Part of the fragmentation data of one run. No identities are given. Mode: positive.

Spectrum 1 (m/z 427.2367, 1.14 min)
strong (>30%): 299.164 397.202 399.252
medium (5-30%): 59.062 199.073 263.130 399.208 427.237
weak (<5%): 317.114 399.328

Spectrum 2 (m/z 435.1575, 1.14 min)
strong (>30%): 397.202 399.250 435.158
medium (5-30%): 199.072 299.163 399.324 427.239
weak (<5%): 263.129 427.218 427.263

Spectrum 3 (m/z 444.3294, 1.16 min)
strong (>30%): 274.274 421.232
medium (5-30%): 119.085 165.088 256.262 315.181 369.212 421.191 421.310 427.305

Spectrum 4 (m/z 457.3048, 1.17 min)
strong (>30%): 448.342 457.302
medium (5-30%): 59.063
weak (<5%): 161.132 399.246

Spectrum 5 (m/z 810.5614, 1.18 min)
strong (>30%): 385.275 526.293 810.558
medium (5-30%): 397.201 448.343 457.301 793.524
weak (<5%): 133.085 291.231 508.282

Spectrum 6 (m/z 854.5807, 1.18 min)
strong (>30%): 810.554 854.581
medium (5-30%): 385.274 397.202 526.294 793.527 837.557
weak (<5%): 177.113 291.233 810.425

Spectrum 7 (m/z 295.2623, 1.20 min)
strong (>30%): 191.180 251.199
medium (5-30%): 135.114 137.134 149.136 162.100 209.156 233.192 268.228 277.211

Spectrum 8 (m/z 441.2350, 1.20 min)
strong (>30%): 59.063 133.085 191.179 251.197 379.309 396.224 396.321 423.329 424.348 441.230

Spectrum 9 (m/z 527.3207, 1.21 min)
strong (>30%): 386.276
medium (5-30%): 251.199 379.309 385.273 396.336 423.335 440.365 441.230 441.265 441.361

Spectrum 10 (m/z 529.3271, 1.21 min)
strong (>30%): 386.275 527.298 529.326
medium (5-30%): 59.063 379.309 385.274 396.326 423.336 440.356
weak (<5%): 251.206

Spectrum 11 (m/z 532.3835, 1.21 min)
strong (>30%): 386.278 527.296 529.327 532.385
medium (5-30%): 379.308 385.272 403.240 423.326 440.359 515.353

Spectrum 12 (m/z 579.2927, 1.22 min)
strong (>30%): 301.141 532.383 564.253
medium (5-30%): 386.281 413.195 503.188 527.298 547.269 564.366 579.292

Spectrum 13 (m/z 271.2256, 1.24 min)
strong (>30%): 135.114 149.027 191.179 233.180 251.194 251.216
medium (5-30%): 67.060 123.119 133.062 191.197

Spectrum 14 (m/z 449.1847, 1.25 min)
strong (>30%): 424.343 449.188
medium (5-30%): 147.022 231.102 243.022 291.254 309.172 309.243 417.164 432.179

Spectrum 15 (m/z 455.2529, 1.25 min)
strong (>30%): 59.063 424.344 449.187 449.344
medium (5-30%): 119.086 243.018 291.254 449.284 455.251
weak (<5%): 231.107

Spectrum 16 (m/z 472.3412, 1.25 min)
strong (>30%): 119.084 424.340 449.344 455.163 455.247 472.342
medium (5-30%): 133.065 243.016 449.186 449.286

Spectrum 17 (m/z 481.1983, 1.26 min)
strong (>30%): 449.347 455.248 472.345 481.197
medium (5-30%): 424.340 449.188 455.171 472.182 472.269
weak (<5%): 263.120

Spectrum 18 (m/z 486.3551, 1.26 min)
strong (>30%): 481.195
medium (5-30%): 88.112 424.348 449.194 449.346 455.174 455.249 472.342
weak (<5%): 472.266 481.324

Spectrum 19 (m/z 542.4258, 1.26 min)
strong (>30%): 415.213 471.273 481.201 542.425
medium (5-30%): 371.221 449.348 455.243 472.349 488.302 488.360

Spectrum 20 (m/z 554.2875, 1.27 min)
strong (>30%): 184.073 413.272 481.196 542.428 544.345 554.290
medium (5-30%): 371.227 415.216 525.399 542.354

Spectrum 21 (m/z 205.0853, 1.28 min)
strong (>30%): 133.065 149.022
medium (5-30%): 57.077 121.030 181.037
weak (<5%): 121.014

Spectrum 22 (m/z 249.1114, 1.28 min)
strong (>30%): 133.065
medium (5-30%): 143.087 149.023 234.147 249.114
weak (<5%): 99.041 107.088 151.073 187.114 205.172

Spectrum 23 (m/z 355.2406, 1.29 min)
strong (>30%): 332.334
medium (5-30%): 59.062 149.060 240.269 249.173 279.178 297.243 314.211
weak (<5%): 249.109 249.161

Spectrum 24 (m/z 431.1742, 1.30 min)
strong (>30%): 371.200 431.176
medium (5-30%): 159.021 215.084 332.331 375.112
weak (<5%): 147.116 223.049 279.117 335.180

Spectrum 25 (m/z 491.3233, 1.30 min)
strong (>30%): 371.199 431.177
medium (5-30%): 159.022 215.084 223.054 332.335 375.114 491.324
weak (<5%): 184.072 279.118

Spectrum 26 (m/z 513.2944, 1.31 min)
strong (>30%): 371.200 431.174 491.326 501.295 513.297
medium (5-30%): 59.063 279.111 332.333 375.113 419.202

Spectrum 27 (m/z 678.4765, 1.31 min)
strong (>30%): 678.481
medium (5-30%): 371.201 431.179 491.325 501.298 513.300 661.457
weak (<5%): 133.086 177.114 291.231

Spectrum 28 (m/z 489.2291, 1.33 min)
strong (>30%): 59.062 149.024 301.145 383.331 489.226
medium (5-30%): 119.087 120.088 167.035 416.214 472.279

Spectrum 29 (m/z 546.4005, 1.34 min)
strong (>30%): 529.365 546.398
medium (5-30%): 133.086 149.024 184.074 291.231 383.333 403.234 416.218 489.229

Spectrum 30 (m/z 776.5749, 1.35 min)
strong (>30%): 688.520 732.550 776.574
medium (5-30%): 133.086 503.308 547.331 591.355 634.455
weak (<5%): 177.113 590.430

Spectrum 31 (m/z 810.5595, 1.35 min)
strong (>30%): 732.548 776.576
medium (5-30%): 547.332 591.360 688.522 810.557
weak (<5%): 133.087 177.113 503.310 634.452

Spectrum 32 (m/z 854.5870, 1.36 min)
strong (>30%): 732.541 776.569 810.554
medium (5-30%): 547.336 591.356 688.524
weak (<5%): 177.112 503.310 759.538 793.536

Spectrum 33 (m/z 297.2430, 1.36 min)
strong (>30%): 149.023 150.027 206.091
medium (5-30%): 121.024 122.030 123.078 147.129 280.158
weak (<5%): 119.086 137.092

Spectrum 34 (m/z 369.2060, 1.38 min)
strong (>30%): 119.086 301.139 309.208 358.370
medium (5-30%): 221.115 253.141 281.210 341.093 358.259 369.208

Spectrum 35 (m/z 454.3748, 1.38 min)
strong (>30%): 283.177 301.141 309.206 358.367 454.375
medium (5-30%): 133.085 281.211 369.199 369.218 437.344

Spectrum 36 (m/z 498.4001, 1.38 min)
strong (>30%): 184.073 496.341 498.400
medium (5-30%): 133.086 327.204 358.368 437.349 454.163 454.375 481.368

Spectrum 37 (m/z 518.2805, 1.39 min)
strong (>30%): 485.347 498.402 502.371
medium (5-30%): 159.064 184.074 327.208 359.207 481.371 496.341 502.306

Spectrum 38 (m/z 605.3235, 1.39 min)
strong (>30%): 485.345 502.374 547.269 564.301 605.323
medium (5-30%): 59.063 279.124 413.199 496.342 518.307

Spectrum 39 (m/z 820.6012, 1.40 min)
strong (>30%): 644.496 820.602
medium (5-30%): 133.085 459.279 635.382
weak (<5%): 177.112 605.327 605.424 627.468

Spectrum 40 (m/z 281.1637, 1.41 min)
strong (>30%): 149.023
medium (5-30%): 150.026 151.028
weak (<5%): 121.029 207.091

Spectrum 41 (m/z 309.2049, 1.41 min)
strong (>30%): 149.022 150.028 151.028
medium (5-30%): 207.094
weak (<5%): 127.088 205.087 206.087 209.082 281.201 286.183

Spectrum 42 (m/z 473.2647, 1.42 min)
strong (>30%): 59.063 400.343 447.170 473.264
medium (5-30%): 303.185
weak (<5%): 259.017 341.270 345.201 391.112 447.327

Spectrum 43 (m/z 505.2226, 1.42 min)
strong (>30%): 400.345 473.264
medium (5-30%): 59.063 447.168 505.224
weak (<5%): 447.274 447.308 473.340

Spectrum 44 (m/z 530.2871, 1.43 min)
strong (>30%): 400.342 473.264 530.290
medium (5-30%): 389.266 447.167 505.231
weak (<5%): 203.180 269.226 505.207 505.370

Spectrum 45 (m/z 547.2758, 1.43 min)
strong (>30%): 389.272 400.341 473.266 530.292 530.376
medium (5-30%): 119.086 133.084 447.170 505.228 547.274

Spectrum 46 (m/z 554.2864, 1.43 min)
strong (>30%): 389.271 400.343 473.265 530.297 530.375 547.401
medium (5-30%): 413.264 447.165 547.284 554.291

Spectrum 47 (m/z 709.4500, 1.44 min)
strong (>30%): 600.470 665.427 709.453
medium (5-30%): 415.255
weak (<5%): 547.408 583.443

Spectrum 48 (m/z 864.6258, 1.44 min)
strong (>30%): 600.465 665.424 709.453 864.626
medium (5-30%): 415.254
weak (<5%): 133.088 177.113 547.403 583.464 679.406

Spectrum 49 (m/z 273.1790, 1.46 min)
strong (>30%): 149.022 189.130 273.180
medium (5-30%): 133.065 135.079 143.072 159.116
weak (<5%): 131.087 156.091 205.044

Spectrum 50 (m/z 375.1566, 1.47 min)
strong (>30%): 332.335
medium (5-30%): 142.079 149.024 157.100 173.057 240.272 273.180 317.117 355.181 375.158

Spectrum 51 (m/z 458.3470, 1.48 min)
strong (>30%): 315.184 377.174 431.176 441.326 458.349
medium (5-30%): 121.066 133.088 332.333 393.323 410.348

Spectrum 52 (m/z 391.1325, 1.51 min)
strong (>30%): 149.023 159.116
medium (5-30%): 133.065 144.092 189.126 205.123 355.196 361.175 372.222 391.129

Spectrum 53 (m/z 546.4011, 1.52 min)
strong (>30%): 184.073 522.355 546.398
medium (5-30%): 133.086 291.231 361.180 391.136 403.231 489.319 529.370

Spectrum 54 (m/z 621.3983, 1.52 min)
strong (>30%): 546.402 621.398
medium (5-30%): 184.074 522.358 529.377
weak (<5%): 291.234 391.131 403.242 489.226 489.308

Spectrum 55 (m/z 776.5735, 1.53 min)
strong (>30%): 688.521 732.548 776.574
medium (5-30%): 503.305 547.330 621.397
weak (<5%): 133.085 177.112 591.361 715.520

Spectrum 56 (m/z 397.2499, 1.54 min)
strong (>30%): 314.342 358.368
medium (5-30%): 59.062 291.234 297.240 314.270 341.094 397.248
weak (<5%): 133.063 341.272

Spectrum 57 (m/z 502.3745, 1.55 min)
strong (>30%): 184.073 496.342
medium (5-30%): 478.331 485.345 502.374
weak (<5%): 313.274 359.207

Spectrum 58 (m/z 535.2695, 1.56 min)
strong (>30%): 327.202 459.249 512.417 518.321
medium (5-30%): 59.062 313.274 495.394 496.343 518.383
weak (<5%): 381.299

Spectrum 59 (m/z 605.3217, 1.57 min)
strong (>30%): 577.375
medium (5-30%): 459.255 512.417 518.329 535.280 605.320
weak (<5%): 327.204 495.393 535.344

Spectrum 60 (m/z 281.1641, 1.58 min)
strong (>30%): 149.025 150.026 151.029
medium (5-30%): 121.028 127.089 207.093
weak (<5%): 57.074 122.037 123.035 206.092

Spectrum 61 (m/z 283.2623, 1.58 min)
strong (>30%): 149.024 150.028 151.029
medium (5-30%): 122.033 207.090 281.165
weak (<5%): 149.125 281.233 281.288 283.262

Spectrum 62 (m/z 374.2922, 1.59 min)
strong (>30%): 283.225 346.275
medium (5-30%): 134.068 149.028 150.026 151.030 187.134 283.131 283.253 307.270

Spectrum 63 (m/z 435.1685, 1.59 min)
strong (>30%): 283.224 346.275
medium (5-30%): 150.029 183.039 325.274 328.997 374.216 374.248 374.330 435.173

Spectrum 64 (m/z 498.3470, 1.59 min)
strong (>30%): 283.176 468.393 498.348
medium (5-30%): 177.111 184.073 451.361
weak (<5%): 133.085 185.076 239.149 346.272

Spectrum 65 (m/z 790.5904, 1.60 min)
strong (>30%): 600.470 790.591
medium (5-30%): 415.253 591.360 665.424
weak (<5%): 133.086 177.111 221.138 533.349 583.440

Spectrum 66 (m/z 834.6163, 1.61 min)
strong (>30%): 790.592 834.617
medium (5-30%): 591.358 600.469 635.381 665.422
weak (<5%): 133.085 177.112 415.255

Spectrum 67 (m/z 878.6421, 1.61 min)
strong (>30%): 834.619 878.643
medium (5-30%): 600.470 635.386 679.413 790.591
weak (<5%): 133.086 177.111 591.361 665.422

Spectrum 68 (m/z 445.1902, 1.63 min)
strong (>30%): 239.149 407.337 424.364
medium (5-30%): 133.086 177.112 367.194 389.126 445.192
weak (<5%): 195.122 407.253

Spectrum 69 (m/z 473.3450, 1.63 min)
strong (>30%): 473.345
medium (5-30%): 59.063 239.149 313.276 407.337 424.362 445.191 445.291 454.173 454.297

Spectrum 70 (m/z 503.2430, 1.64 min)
strong (>30%): 457.154 473.346 499.200
medium (5-30%): 59.063 250.985 424.360 445.298 473.263 503.243
weak (<5%): 445.191

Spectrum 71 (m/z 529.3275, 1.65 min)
strong (>30%): 517.374
medium (5-30%): 457.155 473.265 473.347 499.199 515.173
weak (<5%): 59.062 503.247 517.169 529.328

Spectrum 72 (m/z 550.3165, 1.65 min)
strong (>30%): 517.371
medium (5-30%): 119.086 237.165 473.346 499.197 515.174 529.192 529.328 533.295 550.317

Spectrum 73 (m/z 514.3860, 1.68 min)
strong (>30%): 184.073 510.358
medium (5-30%): 329.209 429.319
weak (<5%): 125.000 133.086 328.207 458.158 492.348 497.393

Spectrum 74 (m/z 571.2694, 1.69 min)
strong (>30%): 184.073 510.355 522.357
medium (5-30%): 504.347 514.423 571.261
weak (<5%): 328.201 435.165 458.158

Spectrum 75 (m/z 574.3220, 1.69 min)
strong (>30%): 510.353 522.354 557.289 571.261
medium (5-30%): 119.086 149.023 184.073 279.158 514.425 574.326

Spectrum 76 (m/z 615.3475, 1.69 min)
strong (>30%): 522.353 557.297 571.261 615.340
medium (5-30%): 59.063 149.024 205.086 279.158 423.218 510.357

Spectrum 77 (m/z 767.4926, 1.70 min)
strong (>30%): 702.537
medium (5-30%): 503.307 767.492
weak (<5%): 133.085 177.111 615.349

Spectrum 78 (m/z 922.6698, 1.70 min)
strong (>30%): 702.538 767.491 922.665
medium (5-30%): 503.307

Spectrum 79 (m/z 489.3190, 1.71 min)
strong (>30%): 229.003 314.341 435.170 477.216 489.321
medium (5-30%): 165.031 183.041 379.109
weak (<5%): 147.020 417.158

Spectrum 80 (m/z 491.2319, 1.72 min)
strong (>30%): 229.003 435.173 489.321
medium (5-30%): 165.031 183.041 314.345 379.108 477.221 491.231
weak (<5%): 472.284

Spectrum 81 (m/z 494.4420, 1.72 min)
strong (>30%): 492.346
medium (5-30%): 433.271 435.173 489.323
weak (<5%): 163.016 229.002 477.212 491.326 494.445

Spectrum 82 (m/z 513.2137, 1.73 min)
strong (>30%): 457.151 492.347 496.337
medium (5-30%): 184.073 327.202 328.206 435.171 489.319 494.354 513.218

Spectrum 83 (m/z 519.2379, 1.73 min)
strong (>30%): 457.152 492.346 496.341 513.215 513.420
medium (5-30%): 327.201 328.204 435.167 494.352 496.395

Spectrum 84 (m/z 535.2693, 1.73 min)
strong (>30%): 59.063 513.421 535.268
medium (5-30%): 328.206 457.153 492.346 496.341 496.391 513.215
weak (<5%): 519.376

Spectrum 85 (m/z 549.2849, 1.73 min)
strong (>30%): 535.268 549.286
medium (5-30%): 59.062 457.154 492.349 496.345 513.224 513.416 535.345
weak (<5%): 496.397

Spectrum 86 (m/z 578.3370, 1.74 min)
strong (>30%): 535.268 549.289
medium (5-30%): 88.114 457.155 492.349 496.341 496.394 513.218 513.410 578.336

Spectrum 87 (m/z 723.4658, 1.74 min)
strong (>30%): 658.513
medium (5-30%): 459.280 723.469
weak (<5%): 133.086 177.113 641.482

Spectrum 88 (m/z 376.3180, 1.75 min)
strong (>30%): 195.123 326.378
medium (5-30%): 251.046 309.208 317.197 363.173 363.249 363.272 363.297 363.314

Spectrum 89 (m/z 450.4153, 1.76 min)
strong (>30%): 195.123 363.312 380.339 401.268
medium (5-30%): 88.113 299.197 326.381 401.149 433.164 450.419

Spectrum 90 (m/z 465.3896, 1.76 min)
strong (>30%): 195.122 235.148 363.312 380.336 401.267
medium (5-30%): 119.087 237.164 331.152 433.163 450.426

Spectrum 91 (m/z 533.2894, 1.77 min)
strong (>30%): 146.981 195.123 235.147 331.149 363.314 380.333 401.267 465.391 474.269
medium (5-30%): 237.164

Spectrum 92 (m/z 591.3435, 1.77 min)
strong (>30%): 371.227 533.343 570.458
medium (5-30%): 59.063 177.111 363.313 401.271 474.274 570.257 591.342

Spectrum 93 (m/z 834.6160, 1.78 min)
strong (>30%): 790.591 834.617
medium (5-30%): 591.356 614.485 635.386 663.468
weak (<5%): 133.085 177.112

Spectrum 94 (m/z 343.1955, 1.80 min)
strong (>30%): 311.292 327.075 343.194
medium (5-30%): 151.151 271.201 302.141 327.223 328.072 328.255 328.329

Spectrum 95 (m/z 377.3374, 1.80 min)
strong (>30%): 59.063 311.291 343.191
medium (5-30%): 271.212 287.200 302.148 327.075 328.079 361.203 377.342

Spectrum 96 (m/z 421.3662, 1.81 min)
strong (>30%): 59.064 311.298 343.192
medium (5-30%): 274.978 327.226 343.273 377.180 377.313 377.336 421.361

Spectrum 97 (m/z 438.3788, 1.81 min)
strong (>30%): 343.193 377.175 377.307 421.353
medium (5-30%): 133.087 239.143 311.298 377.265 421.228 438.375

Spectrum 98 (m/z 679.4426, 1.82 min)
strong (>30%): 532.338 619.437 635.414 679.440
medium (5-30%): 473.264
weak (<5%): 327.289

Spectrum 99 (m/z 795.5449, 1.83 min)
strong (>30%): 746.562
medium (5-30%): 547.331 679.439
weak (<5%): 133.087 177.112 619.435 635.414 729.531 795.545

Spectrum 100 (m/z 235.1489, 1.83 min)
strong (>30%): 179.109 205.103 219.115 220.129 235.145
medium (5-30%): 57.072 57.080
weak (<5%): 190.071 194.143

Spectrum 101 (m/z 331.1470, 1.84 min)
strong (>30%): 220.123 235.147
medium (5-30%): 149.025 205.099 254.249 255.236 272.258 314.145 331.150
weak (<5%): 223.154

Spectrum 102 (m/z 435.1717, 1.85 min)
strong (>30%): 183.040 229.002 341.265 385.292 435.170
medium (5-30%): 147.020 165.029 319.283 336.313 379.108

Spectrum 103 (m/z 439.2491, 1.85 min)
strong (>30%): 229.002 385.292 435.167 439.249
medium (5-30%): 135.079 165.030 183.042 263.130 341.268 379.106

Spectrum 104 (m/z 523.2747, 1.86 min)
strong (>30%): 184.073 510.358
medium (5-30%): 59.063 125.000 327.288 492.344 523.273
weak (<5%): 258.111 433.274

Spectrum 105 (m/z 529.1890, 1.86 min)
strong (>30%): 184.073 492.345 510.353 523.274
medium (5-30%): 327.291 473.122 529.186
weak (<5%): 59.062 433.266 523.352

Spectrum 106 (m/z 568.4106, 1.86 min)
strong (>30%): 510.356
medium (5-30%): 184.073 492.347 548.313 568.409
weak (<5%): 489.238

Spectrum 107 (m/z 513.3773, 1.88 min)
strong (>30%): 457.152
medium (5-30%): 184.073 185.077 186.077 495.355
weak (<5%): 187.081

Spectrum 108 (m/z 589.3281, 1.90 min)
strong (>30%): 531.389
medium (5-30%): 327.202 526.433 589.330
weak (<5%): 59.062 509.403 531.278

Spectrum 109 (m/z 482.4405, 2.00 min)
strong (>30%): 283.176 465.380
medium (5-30%): 89.061 133.086 177.112
weak (<5%): 195.123 239.149

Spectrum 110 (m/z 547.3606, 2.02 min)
strong (>30%): 59.063 184.073 510.356 547.359
medium (5-30%): 492.346
weak (<5%): 125.000 327.290 433.270 545.529

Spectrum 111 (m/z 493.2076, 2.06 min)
strong (>30%): 433.156
medium (5-30%): 223.051 271.206 279.115 321.030 335.178 377.093
weak (<5%): 147.117 215.142 244.999

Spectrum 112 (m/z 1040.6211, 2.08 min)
strong (>30%): 510.357 760.581
medium (5-30%): 547.331 589.328 1040.628

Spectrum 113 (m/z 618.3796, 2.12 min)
strong (>30%): 618.381
medium (5-30%): 88.113 553.260
weak (<5%): 511.199 512.206 524.377 531.277 567.245 596.292 616.412

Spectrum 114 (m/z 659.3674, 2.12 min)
strong (>30%): 618.382 632.394
medium (5-30%): 129.103 531.279 553.263 630.383 659.376

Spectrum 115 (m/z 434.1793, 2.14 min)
strong (>30%): 195.123 377.326 394.352
medium (5-30%): 133.086 177.112 336.179 378.094
weak (<5%): 151.097 280.122 377.093

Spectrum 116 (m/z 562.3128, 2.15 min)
strong (>30%): 119.086 263.128 531.277
medium (5-30%): 133.066 135.081 397.206 411.185 562.315
weak (<5%): 307.120 548.301

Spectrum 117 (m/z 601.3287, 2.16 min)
strong (>30%): 531.274 576.325 601.324
medium (5-30%): 71.062 263.123 397.201
weak (<5%): 219.176 411.179 562.285 599.320

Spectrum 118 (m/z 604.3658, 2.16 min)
strong (>30%): 531.274 576.324 601.326 604.359
medium (5-30%): 74.098 263.133 599.295 599.326
weak (<5%): 397.204 562.308

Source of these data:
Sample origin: Mus musculus
Time: 1 year old
Genotype: wild type
Material: retinal tissue
Project: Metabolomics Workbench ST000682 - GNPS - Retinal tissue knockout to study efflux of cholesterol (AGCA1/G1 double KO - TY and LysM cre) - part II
